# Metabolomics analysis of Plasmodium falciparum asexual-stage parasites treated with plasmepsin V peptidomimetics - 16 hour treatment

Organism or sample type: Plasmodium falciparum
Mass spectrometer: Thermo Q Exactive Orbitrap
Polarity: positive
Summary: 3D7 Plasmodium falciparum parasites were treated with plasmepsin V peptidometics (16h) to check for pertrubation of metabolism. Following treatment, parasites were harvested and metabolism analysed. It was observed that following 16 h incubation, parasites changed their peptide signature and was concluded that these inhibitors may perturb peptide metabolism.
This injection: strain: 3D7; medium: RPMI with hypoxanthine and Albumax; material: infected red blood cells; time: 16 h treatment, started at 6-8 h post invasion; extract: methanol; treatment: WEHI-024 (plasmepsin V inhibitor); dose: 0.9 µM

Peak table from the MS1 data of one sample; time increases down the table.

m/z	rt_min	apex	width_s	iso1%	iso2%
428.275	27.49	4.5e4	6	-	-
253.179	27.49	4.0e4	4	-	-
526.373	27.50	1.9e5	8	-	-
286.958	27.50	8.2e4	6	-	-
277.179	27.50	7.3e4	12	-	-
332.279	27.50	6.6e4	6	-	-
244.190	27.50	5.7e4	12	-	-
324.216	27.52	2.2e5	22	16	-
363.289	27.52	9.5e4	7	-	-
308.568	27.52	3.8e4	4	-	-
177.127	27.54	1.9e5	172	-	-
397.283	27.54	1.4e5	6	-	-
242.175	27.54	1.4e5	12	-	-
412.795	27.54	8.8e4	5	-	-
214.099	27.54	6.7e4	20	-	-
428.890	27.55	1.1e5	11	-	-
231.251	27.55	7.6e4	9	-	-
435.331	27.57	8.2e4	4	-	-
279.231	27.57	7.0e4	6	-	-
251.185	27.57	4.5e4	10	-	-
179.106	27.58	2.2e5	172	-	-
453.447	27.58	1.4e5	10	-	-
209.190	27.58	1.3e5	12	-	-
716.828	27.58	9.9e4	7	-	-
211.169	27.58	8.8e4	16	-	-
371.263	27.58	7.4e4	9	-	-
135.117	27.58	7.1e4	5	-	-
173.165	27.58	4.6e4	8	-	-
183.101	27.58	4.5e4	9	-	-
173.128	27.58	4.2e4	9	-	-
445.916	27.58	4.0e4	8	-	-
214.090	27.60	3.3e5	23	-	-
161.096	27.60	1.9e5	135	-	-
446.845	27.60	1.6e5	20	-	-
449.911	27.60	1.1e5	5	-	-
380.900	27.60	1.1e5	8	-	-
402.882	27.60	1.0e5	13	-	-
165.054	27.60	9.6e4	17	-	-
196.133	27.60	7.3e4	9	-	-
268.190	27.61	2.6e5	481	-	-
239.127	27.61	1.7e5	20	-	-
632.846	27.61	1.1e5	7	-	-
224.164	27.61	9.2e4	10	-	-
358.917	27.61	8.7e4	8	-	-
413.859	27.61	8.6e4	5	-	-
222.112	27.61	8.5e4	10	-	-
413.792	27.61	7.6e4	8	-	-
312.252	27.61	6.6e4	10	-	-
151.112	27.61	4.0e4	11	-	-
209.153	27.63	2.8e5	10	-	-
171.112	27.63	1.3e5	7	-	-
200.074	27.63	1.2e5	12	-	-
340.326	27.63	1.1e5	11	-	-
227.212	27.63	1.0e5	10	-	-
259.191	27.63	9.6e4	6	-	-
610.864	27.63	9.3e4	8	-	-
674.835	27.63	8.9e4	9	-	-
227.266	27.63	7.4e4	7	-	-
526.881	27.65	2.0e5	30	-	-
167.033	27.65	1.9e5	6	-	-
251.164	27.65	1.3e5	168	-	-
464.882	27.65	9.7e4	11	-	-
221.117	27.65	8.9e4	6	-	-
800.808	27.65	8.8e4	9	-	-
217.096	27.65	5.0e4	10	-	-
284.961	27.66	1.4e5	4	-	-
253.179	27.66	1.1e5	13	-	-
145.097	27.66	1.0e5	10	-	-
302.565	27.66	9.9e4	5	-	-
223.169	27.66	9.8e4	7	-	-
240.159	27.66	9.7e4	12	-	-
238.180	27.66	9.6e4	8	-	-
227.145	27.66	8.7e4	8	-	-
211.133	27.66	5.2e4	12	-	-
111.044	27.66	5.1e4	11	-	-
198.149	27.66	3.7e4	14	-	-
129.127	27.68	2.4e5	15	-	-
159.112	27.68	1.4e5	8	-	-
305.251	27.68	1.1e5	7	-	-
164.107	27.68	6.1e4	9	-	-
169.122	27.68	5.5e4	15	-	-
171.149	27.69	2.7e5	34	-	-
290.186	27.69	1.7e5	11	-	-
432.885	27.69	1.5e5	11	-	-
288.252	27.69	1.5e5	16	-	-
247.226	27.69	1.0e5	11	-	-
239.200	27.69	4.5e4	8	-	-
177.054	27.71	2.2e5	9	-	-
111.117	27.71	2.2e5	24	-	-
191.179	27.71	1.5e5	13	-	-
244.227	27.71	1.5e5	10	-	-
253.191	27.71	1.5e5	15	-	-
172.169	27.71	1.1e5	10	-	-
210.168	27.71	7.9e4	18	-	-
135.101	27.71	6.8e4	6	-	-
237.185	27.71	6.6e4	16	-	-
182.154	27.71	5.6e4	6	-	-
286.310	27.71	5.3e4	12	-	-
274.910	27.72	2.5e5	23	-	-
331.001	27.72	2.4e5	14	-	-
